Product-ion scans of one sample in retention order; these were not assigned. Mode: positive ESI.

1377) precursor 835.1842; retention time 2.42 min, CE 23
258.8351:1 355.0710:1 356.0710:1 599.1158:3 600.1202:1 835.1840:100

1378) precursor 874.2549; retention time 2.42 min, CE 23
193.0492:7 813.2025:6 857.2282:100 858.2305:7

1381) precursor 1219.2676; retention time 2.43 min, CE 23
599.1156:43 600.1203:10 643.1415:100 644.1478:4

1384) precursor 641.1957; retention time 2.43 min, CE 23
159.1940:15 298.3348:14 506.6585:17 529.5528:14 612.5272:17 624.1686:100

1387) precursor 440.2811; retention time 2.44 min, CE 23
311.1297:100 440.2814:13

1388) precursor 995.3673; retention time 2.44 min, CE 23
193.0497:38 210.0549:12 213.8440:12 237.0756:26 350.8928:41 385.0923:34 418.8802:17 419.2404:34 429.1188:15 577.1358:20 599.1157:100 600.1208:38 664.0837:13 769.1788:19 813.2068:16 961.2231:28

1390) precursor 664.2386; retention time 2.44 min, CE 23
75.8997:22 75.9028:22 193.0493:47 234.1971:22 258.0604:28 518.8229:25 543.6633:22 577.1343:100 597.9871:26 621.1586:69 658.1593:23

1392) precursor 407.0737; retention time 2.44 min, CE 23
202.0656:1 407.0735:100

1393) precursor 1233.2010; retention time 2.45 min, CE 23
237.0763:7 429.1174:4 599.1153:100 600.1210:17 622.1597:5 657.0747:13 1198.2941:6

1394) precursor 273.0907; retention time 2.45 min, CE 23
260.9901:1 273.0910:100

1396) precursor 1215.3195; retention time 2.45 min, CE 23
239.9277:7 243.0602:7 250.8561:7 599.1161:100 600.1185:50 601.1207:13 659.5814:7 721.0698:7 787.4257:6 1144.3286:8

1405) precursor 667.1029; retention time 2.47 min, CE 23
71.0291:5 77.9527:4 90.9767:16 193.0495:5 269.8654:4 386.8963:5 579.1417:7 599.1159:100 599.1767:6

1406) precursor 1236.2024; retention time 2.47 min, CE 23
599.1159:25 600.1192:8 661.0858:100 662.0903:5

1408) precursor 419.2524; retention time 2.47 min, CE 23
419.2400:100

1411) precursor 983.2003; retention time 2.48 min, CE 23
401.8475:4 407.0725:29 599.1151:100 790.9751:4 818.3408:4 844.8745:4

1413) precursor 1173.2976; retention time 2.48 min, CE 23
166.0872:5 202.0890:8 271.8625:6 319.9719:5 556.5970:6 599.1152:100 600.1192:35 601.1231:9 611.8557:6 1059.3491:6 1087.8732:7

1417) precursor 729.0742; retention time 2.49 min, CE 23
599.1154:100 600.1188:4

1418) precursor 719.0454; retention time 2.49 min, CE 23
599.1155:100

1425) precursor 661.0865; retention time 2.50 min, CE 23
82.9448:1 193.0492:1 633.0911:2 661.0858:100

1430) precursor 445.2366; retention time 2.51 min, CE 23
202.0890:1 359.0285:1 445.2368:100

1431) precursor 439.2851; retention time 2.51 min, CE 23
149.0598:5 310.1331:100 311.1294:25 424.9506:10 439.2847:11

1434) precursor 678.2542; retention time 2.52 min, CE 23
91.1100:72 102.1277:100 153.1393:61 564.7348:68

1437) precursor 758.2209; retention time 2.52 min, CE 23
119.9741:5 149.0450:16 167.0558:12 172.9181:5 202.0889:8 210.9586:5 221.0848:17 225.0430:12 239.0949:21 281.0511:35 295.1031:10 299.0617:100 341.0181:9 344.9750:4 355.0699:50 359.0291:38 392.7872:5 415.0366:44 429.0887:72 503.1067:71 599.1141:6 758.2204:8

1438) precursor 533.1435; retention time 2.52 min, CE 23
131.0490:5 149.0232:21 175.0753:42 193.0497:4 202.0660:2 533.1450:100

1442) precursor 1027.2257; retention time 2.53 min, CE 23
191.0250:6 202.0888:12 298.7772:8 330.9383:6 451.1014:28 582.5259:7 599.1155:100 600.1196:28 643.1420:14 818.9216:10 819.9207:10 820.9144:19

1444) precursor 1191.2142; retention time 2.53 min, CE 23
140.1539:6 207.0083:5 242.1759:6 335.9087:6 361.1006:6 469.9276:6 599.1162:100 600.1184:36 605.5534:6

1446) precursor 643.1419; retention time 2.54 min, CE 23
643.1415:100

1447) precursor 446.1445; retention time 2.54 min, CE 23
70.0500:25 324.3737:25 385.0937:27 429.1174:100

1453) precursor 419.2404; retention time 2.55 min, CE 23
419.2402:100

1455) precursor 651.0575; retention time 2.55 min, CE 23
118.0353:1 173.1920:1 287.9519:1 297.0969:1 346.9339:1 348.2354:1 651.0572:100

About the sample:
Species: Homo sapiens
Acquired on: Thermo Orbitrap Exploris 240
Sample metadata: treatment: HCMV infection (TB40/E-GFP); strain: HFF-hTERT fibroblasts; time: 24 hours post infection; material: cultured fibroblast cells; sample source: Primary human fibroblast cells (HFF)
Title: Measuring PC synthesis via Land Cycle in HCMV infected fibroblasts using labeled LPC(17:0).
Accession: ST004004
